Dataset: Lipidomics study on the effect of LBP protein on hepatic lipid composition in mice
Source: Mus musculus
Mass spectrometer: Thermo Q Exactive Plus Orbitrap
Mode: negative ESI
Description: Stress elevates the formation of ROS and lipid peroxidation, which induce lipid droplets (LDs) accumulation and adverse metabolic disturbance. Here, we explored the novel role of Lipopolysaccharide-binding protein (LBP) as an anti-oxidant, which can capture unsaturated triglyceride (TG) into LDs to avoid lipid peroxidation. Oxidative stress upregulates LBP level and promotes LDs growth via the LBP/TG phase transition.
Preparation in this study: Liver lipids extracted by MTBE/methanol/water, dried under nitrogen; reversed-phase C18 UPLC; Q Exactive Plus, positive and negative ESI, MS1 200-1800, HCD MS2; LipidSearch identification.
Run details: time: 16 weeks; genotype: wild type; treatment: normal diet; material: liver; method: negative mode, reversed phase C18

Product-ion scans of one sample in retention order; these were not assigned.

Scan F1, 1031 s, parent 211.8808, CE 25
126.903   100
211.881   23

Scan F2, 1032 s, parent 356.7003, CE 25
126.903   89
162.203   3
185.034   3
240.191   3
278.895   3
310.903   4
312.841   3
314.143   3
356.700   100

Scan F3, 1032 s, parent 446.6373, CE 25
126.903   100
135.154   4
144.879   4
174.954   18
228.831   9
423.430   4

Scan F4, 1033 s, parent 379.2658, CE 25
79.900   5
126.903   6
146.960   6
151.835   4
174.954   100
184.861   13
227.836   10
242.941   16

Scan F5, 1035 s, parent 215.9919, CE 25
125.871   2
144.007   2
157.861   2
215.991   100

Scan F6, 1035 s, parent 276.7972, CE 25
126.903   38
276.797   100

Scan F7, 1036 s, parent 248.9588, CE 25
112.984   100
126.903   3
136.908   4
180.911   2
180.971   2

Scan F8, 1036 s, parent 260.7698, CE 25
106.845   3
125.096   20
126.903   100
187.096   38
206.130   4
260.770   77

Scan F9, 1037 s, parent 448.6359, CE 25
78.169   2
114.616   3
126.903   50
162.553   2
228.419   4
301.533   4
448.636   100

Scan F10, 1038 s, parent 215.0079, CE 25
214.958   1
215.008   100
215.047   1
215.056   1

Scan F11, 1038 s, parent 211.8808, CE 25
126.903   100
211.881   23

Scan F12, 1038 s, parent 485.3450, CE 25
79.937   12
111.080   86
173.079   39
229.106   48
247.117   54
255.230   100
324.071   15
355.671   13
485.347   35

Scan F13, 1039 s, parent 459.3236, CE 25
102.955   5
254.914   4
265.146   6
323.100   3
459.324   100

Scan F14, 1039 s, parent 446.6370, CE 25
126.903   100
174.953   7
228.830   4
242.943   3
243.165   2
276.166   2

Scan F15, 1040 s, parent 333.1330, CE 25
112.984   6
265.112   3
265.146   100
265.180   2

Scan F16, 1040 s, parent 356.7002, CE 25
126.903   73
258.055   2
268.851   3
310.907   2
336.034   2
356.700   100

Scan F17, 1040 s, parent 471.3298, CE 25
97.064   91
113.023   34
159.064   64
215.089   37
231.053   32
233.099   32
239.878   23
255.231   100
438.495   24
467.347   26

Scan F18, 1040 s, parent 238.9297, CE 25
102.955   100
112.984   7
126.903   19
144.873   3
151.111   3
168.800   2
171.010   4
195.101   3
195.137   10
223.026   4

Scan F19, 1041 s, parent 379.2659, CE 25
126.903   5
135.885   4
146.960   5
174.954   100
184.861   10
242.942   13
321.778   5

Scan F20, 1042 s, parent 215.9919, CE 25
125.871   2
144.007   2
157.861   2
215.992   100

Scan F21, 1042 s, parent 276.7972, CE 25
92.926   1
126.903   37
276.797   100

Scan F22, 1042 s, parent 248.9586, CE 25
112.984   100
136.908   5
180.912   2

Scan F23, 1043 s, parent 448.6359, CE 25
98.242   3
98.249   3
114.287   3
126.903   45
175.574   3
228.409   4
228.431   3
301.547   5
351.669   3
448.636   100

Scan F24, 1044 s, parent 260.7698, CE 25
125.096   12
126.903   100
159.972   3
187.096   32
208.756   3
260.770   84

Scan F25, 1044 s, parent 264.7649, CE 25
96.958   33
126.903   100
168.021   3
220.811   7
264.765   65

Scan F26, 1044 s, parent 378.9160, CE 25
80.064   6
87.954   6
174.954   100
184.861   26
194.894   5
242.942   13

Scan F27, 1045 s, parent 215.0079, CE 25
214.958   1
215.008   100

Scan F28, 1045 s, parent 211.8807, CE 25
126.903   100
211.881   23

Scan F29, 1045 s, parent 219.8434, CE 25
129.866   2
160.840   8
161.855   4
219.843   100

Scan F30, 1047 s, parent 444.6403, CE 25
104.952   1
111.158   1
126.903   49
228.469   2
301.535   1
444.640   100
